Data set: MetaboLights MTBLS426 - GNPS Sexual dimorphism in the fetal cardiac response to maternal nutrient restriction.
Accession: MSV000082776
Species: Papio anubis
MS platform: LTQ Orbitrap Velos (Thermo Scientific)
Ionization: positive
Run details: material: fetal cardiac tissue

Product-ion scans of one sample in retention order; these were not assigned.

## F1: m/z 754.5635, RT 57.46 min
183.992,138
267.235,39
364.285,788
365.289,999
366.288,510
389.337,271
390.327,557
391.341,399
392.398,26
613.631,118
695.607,61
711.699,86
735.897,44
736.772,433

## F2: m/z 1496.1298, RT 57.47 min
125.000,84
146.008,46
184.073,999
185.077,187
186.078,107
203.247,46
335.198,45
402.427,45
421.976,41
445.871,43
531.969,42
766.121,53
801.268,46
832.586,40
952.842,51
985.445,47
1280.947,50
1342.866,44

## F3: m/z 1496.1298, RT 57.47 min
718.799,192
719.712,764
720.780,911
721.793,586
722.785,251
733.865,66
734.797,243
735.794,221
736.756,56
744.710,56
746.147,102
746.924,132
747.856,100
748.789,284
749.858,95
750.824,121
751.834,89
752.875,62
760.645,67
761.859,272
762.778,98
774.782,218
775.794,613
776.786,999
777.835,688
778.926,172
789.938,83
790.948,158
791.951,48
905.041,52
960.900,86
995.749,77
1122.627,49
1123.703,110
1137.193,193
1437.402,178

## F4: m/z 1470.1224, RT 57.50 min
577.841,143
603.901,225
676.842,150
718.804,233
719.848,181
720.793,688
721.951,312
722.784,109
726.422,163
727.718,149
734.990,84
735.775,83
744.896,130
747.142,44
749.797,780
750.810,999
751.783,639
762.894,88
764.781,169
794.549,105
905.986,145
934.707,68
940.889,128
967.210,87
1111.162,83
1450.244,139
1452.229,45

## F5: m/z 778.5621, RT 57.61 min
184.037,60
186.025,22
294.358,23
295.350,21
385.321,200
386.326,353
387.326,186
389.365,45
390.323,132
392.358,767
393.353,999
394.341,458
759.694,167
760.682,314

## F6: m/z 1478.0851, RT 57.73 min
718.727,427
719.774,22
720.849,61
732.829,71
734.696,932
744.742,999
745.842,42
748.695,155
758.785,191
760.633,466
761.318,22
774.796,60
901.653,27
917.881,63
927.801,60
943.910,28
1419.265,96

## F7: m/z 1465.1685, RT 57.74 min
718.721,56
719.780,152
720.781,999
721.766,855
733.904,26
734.840,134
735.930,77
744.772,632
745.756,603
746.795,149
747.871,61
758.878,101
759.800,131
760.865,30
902.601,22
903.879,58
904.981,36
927.759,43
928.945,64
1406.349,90

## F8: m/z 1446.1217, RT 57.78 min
364.350,29
603.642,191
604.687,260
629.792,81
630.675,92
702.750,63
703.825,66
744.734,884
745.709,999
770.640,70
771.764,44
927.869,26
968.058,26

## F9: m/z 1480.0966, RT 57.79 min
497.415,21
718.682,118
719.817,192
720.728,999
721.792,36
733.684,43
734.764,371
735.772,494
736.776,309
744.663,412
745.712,602
746.764,331
748.786,31
749.806,104
750.631,37
758.816,39
759.747,92
760.798,760
761.797,164
762.697,54
773.838,21
774.688,153
775.828,37
776.801,47
830.753,22
903.437,43
918.892,41
919.914,42
943.815,90
944.754,42
1420.350,40
1421.265,67

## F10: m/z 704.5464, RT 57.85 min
184.109,38
314.340,26
339.378,165
340.387,278
341.377,193
364.342,690
365.347,999
366.335,579
390.400,83
391.377,116
392.363,98
685.760,66
686.716,359

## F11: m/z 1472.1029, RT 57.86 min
308.056,58
364.366,44
627.989,52
629.713,999
653.846,48
678.541,25
685.797,40
702.647,144
751.850,29
769.969,204
770.718,817
843.912,27
869.990,50
910.925,39
993.033,87
1413.197,29

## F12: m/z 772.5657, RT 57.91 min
184.062,999
185.054,184
186.042,31
504.482,48
505.468,86
506.511,29
507.526,23
629.775,22
630.734,113
631.735,162

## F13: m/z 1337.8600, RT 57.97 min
391.128,201
544.352,165
630.702,675
648.871,116
710.683,100
787.712,184
794.853,351
795.792,115
807.875,85
810.804,330
812.853,285
813.772,81
816.626,305
852.154,147
953.983,76
955.115,405
968.636,94
969.761,261
971.335,409
972.555,546
992.889,60
1014.017,76
1117.078,398
1133.114,430
1134.148,691
1134.805,63
1175.919,303
1320.062,999

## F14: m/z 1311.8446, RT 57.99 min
366.067,102
546.307,75
604.851,634
622.699,170
645.333,135
677.434,63
760.881,173
767.140,45
928.984,348
946.961,97
949.894,59
1091.077,739
1109.017,416
1149.979,284
1294.256,999

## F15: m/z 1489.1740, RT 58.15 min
719.797,30
720.761,164
744.758,881
745.770,527
746.748,999
747.434,26
758.735,132
759.764,77
760.776,104
770.770,103
771.744,22
784.818,21
927.805,87
928.885,43
929.872,51
1431.294,79

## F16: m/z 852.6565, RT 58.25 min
125.000,54
184.073,999
185.076,142
186.077,42
274.712,24
295.833,26
451.548,25
451.767,31
579.312,32
825.095,24
852.666,94

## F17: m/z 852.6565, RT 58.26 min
183.987,185
184.920,78
283.253,21
462.456,25
488.430,25
570.497,22
586.523,24
627.764,107
669.636,33
708.710,21
711.543,56
720.791,73
721.659,352
735.547,35
793.599,152
794.780,999
810.278,25
835.028,37

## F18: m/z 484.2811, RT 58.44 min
154.952,34
189.180,29
203.153,25
245.195,22
269.242,194
287.280,375
330.318,84
441.319,999
466.420,37
467.534,24

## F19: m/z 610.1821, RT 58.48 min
147.065,47
149.045,261
167.055,44
221.084,419
225.043,41
239.095,148
266.999,146
268.978,21
281.051,264
285.009,459
299.061,234
326.965,36
344.976,72
355.069,999
400.984,208
415.037,95
418.995,77

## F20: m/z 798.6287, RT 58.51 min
184.082,999
185.051,163
186.027,39
656.755,116
657.751,139

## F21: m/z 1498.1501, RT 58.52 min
392.356,127
629.787,296
720.811,364
729.049,52
732.860,58
734.719,812
735.768,295
736.780,208
746.714,140
749.892,65
750.936,185
762.714,305
763.880,999
764.856,212
765.766,88
768.872,126
770.788,326
776.659,33
777.897,93
778.822,231
779.478,62
780.645,20
795.043,149
889.465,39
900.823,72
911.765,85
918.822,47
947.809,72
1315.430,217
1355.969,90
1439.060,123
1480.450,100

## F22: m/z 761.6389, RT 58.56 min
184.054,999
185.040,256
186.048,70
743.868,137

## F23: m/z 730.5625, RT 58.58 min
337.318,157
338.335,239
339.334,164
392.389,596
393.359,999
394.343,634
589.753,26
712.703,294

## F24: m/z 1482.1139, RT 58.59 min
392.389,22
718.740,132
719.733,157
720.739,999
729.012,24
729.650,30
730.785,22
733.781,38
734.829,107
752.850,30
753.703,32
754.770,46
762.737,946
763.834,169
764.901,107
776.795,191
844.765,30
887.040,20
895.833,28
903.847,42
945.928,71
946.845,36
981.072,26
1423.343,91

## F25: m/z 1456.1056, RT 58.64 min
337.293,113
392.344,356
460.348,26
587.628,145
710.661,48
728.637,999
978.881,260

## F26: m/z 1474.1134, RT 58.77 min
337.377,25
392.469,258
460.556,32
587.684,58
605.681,999
656.858,28
704.636,24
728.808,400
732.858,40
742.787,22
746.087,124
746.791,347
756.850,20
771.782,40
886.918,26
887.714,39
895.769,52
955.018,36
997.191,179

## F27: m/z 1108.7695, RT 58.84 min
264.288,32
586.747,33
604.740,602
622.700,92
766.822,64
784.849,26
928.867,200
946.820,139
1090.879,999
1091.742,25

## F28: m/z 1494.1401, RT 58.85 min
605.738,701
606.687,936
607.752,430
706.714,27
721.789,24
722.940,22
732.696,999
733.523,48
734.776,61
746.736,555
747.732,583
748.784,293
759.921,23
760.824,63
761.913,57
762.772,947
774.363,21
774.968,31
776.846,169
788.799,74
915.831,85
918.920,24
945.876,94
1353.410,22
1435.291,57

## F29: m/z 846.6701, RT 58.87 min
184.041,438
526.524,36
661.147,22
661.872,58
705.744,999
706.459,34
787.761,65
788.809,388

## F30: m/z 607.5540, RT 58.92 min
135.069,104
136.052,40
137.066,78
138.062,34
149.111,82
150.161,40
151.103,95
152.110,46
153.151,68
163.152,56
164.102,23
165.125,61
166.158,40
179.160,38
180.137,22
191.153,27
193.166,23
209.235,22
247.289,210
248.284,206
250.267,76
265.308,971
266.309,999
267.288,500
268.275,355
269.340,43
321.347,145
322.356,188
323.340,60
324.355,37
531.701,34
532.671,276
533.683,81
550.693,58
551.712,22
